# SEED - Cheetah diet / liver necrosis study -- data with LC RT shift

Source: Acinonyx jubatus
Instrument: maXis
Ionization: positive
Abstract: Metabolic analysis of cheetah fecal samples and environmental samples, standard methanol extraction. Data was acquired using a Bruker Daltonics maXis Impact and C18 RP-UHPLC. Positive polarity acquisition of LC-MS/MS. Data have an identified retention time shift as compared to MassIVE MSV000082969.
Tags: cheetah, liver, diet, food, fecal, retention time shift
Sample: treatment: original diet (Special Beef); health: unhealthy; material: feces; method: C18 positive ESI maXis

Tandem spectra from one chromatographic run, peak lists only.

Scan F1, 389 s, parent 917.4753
917.480  1.00

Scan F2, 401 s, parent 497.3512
95.085  0.09
109.098  0.04
124.997  0.05
133.099  0.07
135.115  0.06
147.117  0.06
149.129  0.07
163.147  0.07
175.146  0.05
177.160  0.04
184.071  1.00
185.074  0.09
187.146  0.05
189.162  0.07
191.178  0.06
201.160  0.06
219.172  0.06
263.199  0.05
421.345  0.15
439.345  0.08
457.360  0.04
497.353  0.67

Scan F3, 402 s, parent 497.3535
95.083  0.06
105.070  0.06
107.084  0.13
109.099  0.08
119.082  0.09
133.103  0.05
135.114  0.14
145.101  0.06
147.114  0.06
149.125  0.05
159.114  0.06
161.132  0.09
163.146  0.09
175.145  0.06
184.070  0.26
187.149  0.06
189.162  0.06
199.145  0.07
421.336  0.10
422.350  0.07
439.352  0.05
497.353  1.00

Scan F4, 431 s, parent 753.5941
109.099  0.04
135.115  0.07
149.131  0.13
163.146  0.09
169.121  0.04
177.162  0.10
181.120  0.05
195.135  0.11
205.156  0.04
209.152  0.07
223.167  0.04
235.166  0.04
245.223  0.04
249.182  0.10
263.197  0.07
323.270  0.15
324.275  0.04
341.280  0.20
342.283  0.06
359.290  1.00
360.294  0.29
361.297  0.04

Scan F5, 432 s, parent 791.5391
126.019  0.03
203.179  0.03
359.296  0.05
397.237  0.04
415.247  0.49
416.251  0.12
417.255  0.03
433.258  0.66
434.260  0.17
451.269  1.00
452.270  0.28
791.541  0.44

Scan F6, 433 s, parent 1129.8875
135.115  0.04
195.136  0.03
245.225  0.03
249.180  0.03
323.271  0.04
341.281  0.16
342.282  0.04
359.291  1.00
360.293  0.25

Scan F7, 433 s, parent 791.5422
124.115  0.03
126.020  0.04
359.295  0.05
397.235  0.13
412.242  0.04
415.249  0.50
416.253  0.10
433.256  0.76
434.264  0.20
435.265  0.08
450.199  0.03
451.269  1.00
452.269  0.30
453.273  0.08
791.540  0.56

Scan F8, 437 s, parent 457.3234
147.114  0.05
415.242  0.12
455.315  0.08
457.322  1.00

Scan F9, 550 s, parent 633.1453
73.047  0.03
123.039  0.02
123.081  0.03
184.887  0.02
223.061  0.05
225.047  0.05
283.257  0.03
286.002  0.02
287.003  0.04
299.052  0.04
300.060  0.03
355.069  0.07
356.067  0.04
357.064  0.13
359.028  0.02
361.025  0.03
631.405  0.03
631.454  0.02
633.144  1.00

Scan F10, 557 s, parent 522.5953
522.594  1.00

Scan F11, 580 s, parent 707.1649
73.047  0.02
123.041  0.02
223.063  0.03
268.997  0.02
269.988  0.01
281.051  0.01
283.051  0.02
284.810  0.02
299.057  0.02
301.055  0.04
355.067  0.04
356.068  0.02
357.065  0.06
358.065  0.02
359.023  0.02
360.029  0.02
361.025  0.02
362.036  0.01
373.103  0.02
704.711  0.03
707.165  1.00

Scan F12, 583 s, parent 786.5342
82.945  0.05
197.073  0.04
284.808  0.07
342.768  0.07
783.191  0.05
786.536  1.00

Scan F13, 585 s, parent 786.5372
279.121  0.05
786.536  1.00

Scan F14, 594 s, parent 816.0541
190.900  0.08
371.163  0.06
816.059  1.00

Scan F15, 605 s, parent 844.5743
843.573  0.09
844.062  0.07
844.576  1.00

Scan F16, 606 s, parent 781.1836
73.046  0.03
223.063  0.05
225.039  0.03
281.049  0.04
283.045  0.03
285.010  0.03
286.011  0.03
287.007  0.03
299.059  0.06
300.064  0.07
301.057  0.04
343.019  0.03
355.071  0.12
356.069  0.10
357.066  0.08
358.064  0.03
359.030  0.03
361.025  0.04
371.097  0.04
372.100  0.04
373.099  0.03
781.183  1.00

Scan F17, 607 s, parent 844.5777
190.900  0.03
284.808  0.04
339.179  0.04
783.189  0.05
784.183  0.04
785.167  0.04
844.578  1.00

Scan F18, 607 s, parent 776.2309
167.056  0.08
223.064  0.35
225.045  0.11
266.999  0.15
281.052  0.17
285.008  0.30
299.061  0.48
300.061  0.09
301.058  0.12
341.017  0.30
342.015  0.11
355.068  1.00
356.069  0.39
357.068  0.16
359.026  0.44
360.024  0.10
371.099  0.30
372.102  0.11
373.093  0.12
429.090  0.26
431.085  0.09
445.121  0.12

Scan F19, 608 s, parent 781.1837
223.067  0.06
225.041  0.03
266.994  0.03
281.050  0.05
282.049  0.03
285.007  0.06
287.000  0.04
299.063  0.08
300.057  0.03
301.059  0.04
355.067  0.14
356.067  0.07
357.065  0.14
359.030  0.05
360.027  0.03
361.031  0.06
371.093  0.03
372.098  0.05
373.095  0.03
430.084  0.03
431.087  0.04
781.184  1.00

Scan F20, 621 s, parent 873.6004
283.109  0.04
399.194  0.04
447.296  0.03
873.598  1.00

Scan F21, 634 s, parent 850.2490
73.047  0.07
149.045  0.09
223.063  0.19
225.045  0.07
266.997  0.12
281.049  0.17
285.009  0.18
299.062  0.28
301.061  0.07
341.015  0.16
342.016  0.08
355.068  1.00
356.070  0.36
357.067  0.19
359.025  0.28
360.029  0.07
371.101  0.27
372.103  0.15
373.090  0.13
429.086  0.25
430.088  0.09
445.115  0.09

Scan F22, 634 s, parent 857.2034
197.075  0.06
277.137  0.06
283.053  0.06
284.813  0.05
301.053  0.06
342.016  0.05
355.074  0.05
356.070  0.15
357.073  0.09
358.066  0.05
361.027  0.08
362.028  0.05
371.102  0.08
373.093  0.07
375.107  0.05
376.087  0.05
429.091  0.05
431.077  0.06
855.203  1.00
855.320  0.07
857.207  0.77

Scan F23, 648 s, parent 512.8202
123.040  0.10
181.084  0.08
209.076  0.09
226.216  0.20
239.126  0.07
253.264  0.16
254.248  0.88
255.117  0.06
255.252  0.16
256.262  0.08
281.296  0.11
282.278  1.00
283.122  0.06
283.283  0.26
284.282  0.09
299.304  0.08
310.312  0.13
318.790  0.09
336.801  0.12
363.787  0.10
510.267  0.08
511.281  0.07

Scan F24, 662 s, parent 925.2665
223.063  0.15
266.997  0.07
281.052  0.13
285.006  0.14
297.082  0.06
299.061  0.21
300.060  0.07
341.019  0.12
355.069  1.00
356.068  0.33
357.068  0.29
359.031  0.24
360.029  0.11
371.100  0.35
372.098  0.15
373.097  0.12
429.086  0.43
430.086  0.11
431.089  0.12
445.122  0.20
922.006  0.37
923.026  0.06

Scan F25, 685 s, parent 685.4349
685.435  1.00

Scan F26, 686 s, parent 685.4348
685.435  1.00

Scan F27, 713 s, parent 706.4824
107.970  0.03
123.044  0.05
158.965  0.03
181.084  0.07
267.117  0.06
307.115  0.03
380.242  0.04
703.471  0.04
706.482  1.00

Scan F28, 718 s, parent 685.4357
90.976  0.05
123.044  0.04
158.965  0.07
181.083  0.04
209.079  0.05
283.127  0.04
309.129  0.07
309.170  0.05
323.146  0.05
385.184  0.05
683.534  0.04
685.437  1.00
